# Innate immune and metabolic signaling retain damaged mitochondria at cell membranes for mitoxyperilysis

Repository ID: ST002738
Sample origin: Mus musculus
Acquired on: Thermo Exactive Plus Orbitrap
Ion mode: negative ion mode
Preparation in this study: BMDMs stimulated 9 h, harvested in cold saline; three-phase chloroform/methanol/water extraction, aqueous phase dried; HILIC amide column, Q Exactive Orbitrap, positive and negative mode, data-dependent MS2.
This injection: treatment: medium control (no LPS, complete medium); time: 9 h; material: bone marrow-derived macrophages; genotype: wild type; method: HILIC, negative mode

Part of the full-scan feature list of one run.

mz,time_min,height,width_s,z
387.1072,17.22,8.9e4,23,-
305.0794,17.22,8.6e4,25,-
257.0752,17.25,8.0e5,11,-
391.5712,17.25,7.1e5,9,2
91.6327,17.25,7.1e5,23,-
175.0725,17.25,4.8e5,11,-
756.0442,17.25,3.6e5,14,-
865.0331,17.25,3.0e5,16,-
184.0591,17.25,2.5e5,9,-
319.0389,17.25,2.4e5,18,-
141.0602,17.25,2.3e5,27,-
140.9821,17.25,1.1e5,48,-
856.0070,17.25,1.1e5,23,-
195.0510,17.29,7.6e5,11,-
176.0096,17.29,6.0e5,21,-
198.0496,17.29,5.4e5,23,-
565.0120,17.29,4.8e5,21,-
729.0202,17.29,4.3e5,16,-
483.0085,17.29,3.6e5,14,-
480.0007,17.29,3.3e5,11,-
178.0066,17.29,3.1e5,14,-
401.0054,17.29,3.0e5,21,-
562.0044,17.29,2.4e5,11,-
811.0239,17.29,2.2e5,9,-
691.1899,17.29,1.8e5,32,-
857.0024,17.29,9.4e4,14,-
85.5945,17.29,9.3e4,82,-
236.9991,17.33,1.2e6,18,-
856.0830,17.33,9.7e5,18,1
647.0161,17.33,5.3e5,18,-
869.5545,17.33,4.4e5,9,2
140.9993,17.33,4.3e5,34,-
119.0169,17.33,3.7e5,30,-
826.0212,17.33,3.3e5,18,-
292.0104,17.33,2.2e5,11,-
97.0268,17.33,2.0e5,11,-
115.0036,17.33,1.6e5,23,-
62.1869,17.33,9.7e4,34,-
826.5217,17.33,8.6e4,18,-
386.8267,17.33,7.6e4,25,-
195.0437,17.37,7.2e5,7,-
368.0375,17.37,5.7e5,11,-
787.5507,17.37,3.9e5,9,2
798.5413,17.37,3.8e5,11,-
880.5463,17.37,3.7e5,23,-
716.5376,17.37,3.5e5,7,-
155.0326,17.37,3.1e5,20,-
347.0531,17.37,2.9e5,14,-
483.0445,17.37,2.0e5,23,-
397.9983,17.37,1.6e5,16,-
129.0922,17.37,8.3e4,23,-
374.0054,17.37,7.6e4,25,-
66.9162,17.37,6.2e4,52,-
221.0666,17.41,1.2e6,14,-
860.0606,17.41,1.1e6,11,1
385.0728,17.41,9.1e5,11,-
501.1929,17.41,8.1e5,9,-
134.0472,17.41,5.8e5,29,-
418.1120,17.41,5.4e5,11,-
141.0346,17.41,4.9e5,48,-
606.1627,17.41,4.5e5,14,-
209.0545,17.41,4.3e5,9,-
127.0513,17.41,4.2e5,9,-
119.0349,17.41,3.9e5,14,-
828.5518,17.41,3.7e5,18,-
467.0758,17.41,2.7e5,9,-
705.5471,17.41,2.6e5,11,-
455.0634,17.41,2.5e5,9,-
746.5479,17.41,2.4e5,20,-
401.0414,17.41,2.1e5,27,-
101.0243,17.41,2.1e5,9,-
505.0999,17.41,2.1e5,11,-
757.5404,17.41,2.0e5,14,-
78.9586,17.41,1.3e5,14,-
529.9875,17.41,1.1e5,30,-
335.0335,17.41,9.6e4,14,-
201.0512,17.41,8.7e4,14,-
141.0399,17.41,6.9e4,14,-
524.1589,17.44,9.9e5,14,1
229.0803,17.44,9.2e5,11,-
189.0881,17.44,6.1e5,9,-
186.0383,17.44,2.0e5,16,-
882.0570,17.44,1.7e5,18,-
840.0462,17.44,1.1e5,9,-
113.0244,17.44,8.9e4,52,-
63.1686,17.44,6.6e4,76,-
215.0649,17.48,7.1e5,11,-
140.9729,17.48,3.3e5,41,-
356.9944,17.48,3.2e5,20,-
185.0544,17.48,3.1e5,9,-
894.0592,17.52,8.9e5,14,1
171.0064,17.52,7.2e5,34,-
382.5509,17.52,4.2e5,11,-
82.0031,17.52,4.0e5,29,-
325.0628,17.52,2.8e5,7,-
253.0090,17.52,2.5e5,11,-
706.0074,17.52,1.6e5,9,-
184.0590,17.56,8.9e5,9,-
594.0747,17.56,5.0e5,9,-
430.0680,17.56,4.7e5,9,-
243.0595,17.56,3.9e5,9,-
161.0568,17.56,3.3e5,11,-
374.0140,17.56,3.2e5,30,-
127.9965,17.56,2.9e5,48,-
231.9783,17.56,2.6e5,16,-
71.0133,17.56,1.9e5,14,-
577.5503,17.56,1.7e5,27,-
141.0510,17.56,1.7e5,34,-
140.9827,17.56,7.1e4,18,-
447.9852,17.56,6.6e4,16,-
370.0107,17.60,1.3e5,18,-
283.2640,17.60,6.6e4,20,-
363.9914,17.63,2.2e5,9,-
593.0545,17.63,1.6e5,9,-
787.0702,17.67,1.1e6,7,-
869.0741,17.67,8.0e5,7,-
272.0885,17.67,6.2e5,9,-
613.0034,17.67,6.0e5,13,-
219.5626,17.67,3.2e5,14,-
777.0114,17.67,3.0e5,13,-
859.0154,17.67,2.9e5,13,-
792.0566,17.67,2.5e5,9,-
274.9913,17.67,1.7e5,18,-
171.1391,17.67,7.6e4,16,-
509.0159,17.71,1.0e6,11,-
519.0754,17.71,9.2e5,7,-
405.0314,17.71,6.9e5,13,-
530.9979,17.71,5.7e5,16,-
232.0937,17.71,5.7e5,11,-
314.0968,17.71,4.9e5,11,-
814.0830,17.71,4.1e5,13,-
591.0198,17.71,3.2e5,13,-
147.0429,17.71,3.0e5,7,-
261.9863,17.71,2.8e5,9,-
164.0388,17.71,2.2e5,7,-
695.0071,17.75,5.5e5,16,-
124.0016,17.75,4.7e5,20,-
246.0416,17.75,4.3e5,13,-
893.0514,17.75,2.1e5,22,-
418.1833,17.75,1.9e5,16,-
883.0936,17.78,1.1e6,11,-
577.0589,17.78,8.4e5,11,-
741.0674,17.78,5.1e5,7,-
286.1019,17.78,3.2e5,9,-
567.0068,17.78,2.6e5,27,-
485.0033,17.78,1.9e5,9,-
438.9973,17.78,1.7e5,27,-
140.9925,17.78,1.7e5,20,-
495.0556,17.82,1.1e6,11,-
662.0508,17.82,1.0e6,16,1
249.0467,17.82,9.2e5,9,-
167.0438,17.82,6.8e5,11,-
451.0245,17.82,6.7e5,9,-
203.0206,17.82,6.4e5,14,-
555.0105,17.82,5.3e5,9,-
477.1189,17.82,5.0e5,9,-
559.1228,17.82,4.8e5,9,-
659.0633,17.82,4.4e5,9,-
395.1162,17.82,4.2e5,9,-
109.0407,17.82,4.0e5,9,-
146.0589,17.82,3.6e5,9,-
563.1508,17.82,3.2e5,14,-
293.0044,17.82,3.2e5,9,-
719.0178,17.82,2.8e5,9,-
729.0201,17.82,1.2e5,30,-
247.9709,17.86,1.0e6,9,-
533.0113,17.86,9.1e5,9,-
451.0087,17.86,8.5e5,9,-
615.0168,17.86,7.5e5,7,-
115.0037,17.86,6.9e5,11,-
369.0059,17.86,5.8e5,11,-
697.0207,17.86,5.5e5,9,-
732.0793,17.86,5.2e5,13,-
347.0238,17.86,5.1e5,9,-
211.0015,17.86,4.0e5,11,-
265.0206,17.86,4.0e5,9,-
228.0622,17.86,3.6e5,9,-
249.9663,17.86,3.5e5,9,-
154.9283,17.86,2.4e5,14,-
555.9784,17.86,2.1e5,11,-
565.0120,17.86,1.9e5,14,-
473.9745,17.86,1.8e5,14,-
329.9741,17.86,1.8e5,9,-
140.9819,17.86,1.6e5,29,-
168.9907,17.86,7.2e4,16,-
320.9133,17.89,1.0e6,11,-
623.9669,17.89,9.8e5,9,-
459.9590,17.89,8.8e5,7,-
892.0438,17.89,6.8e5,9,-
809.9567,17.89,6.1e5,9,-
242.9649,17.89,5.8e5,16,-
160.9621,17.89,5.8e5,14,-
468.9454,17.89,5.5e5,16,-
257.0754,17.89,5.4e5,9,-
705.9707,17.89,5.3e5,9,-
774.8962,17.89,5.0e5,14,-
856.9001,17.89,4.6e5,14,-
402.9165,17.89,4.5e5,11,-
300.0814,17.89,4.4e5,9,-
140.9992,17.89,4.2e5,29,-
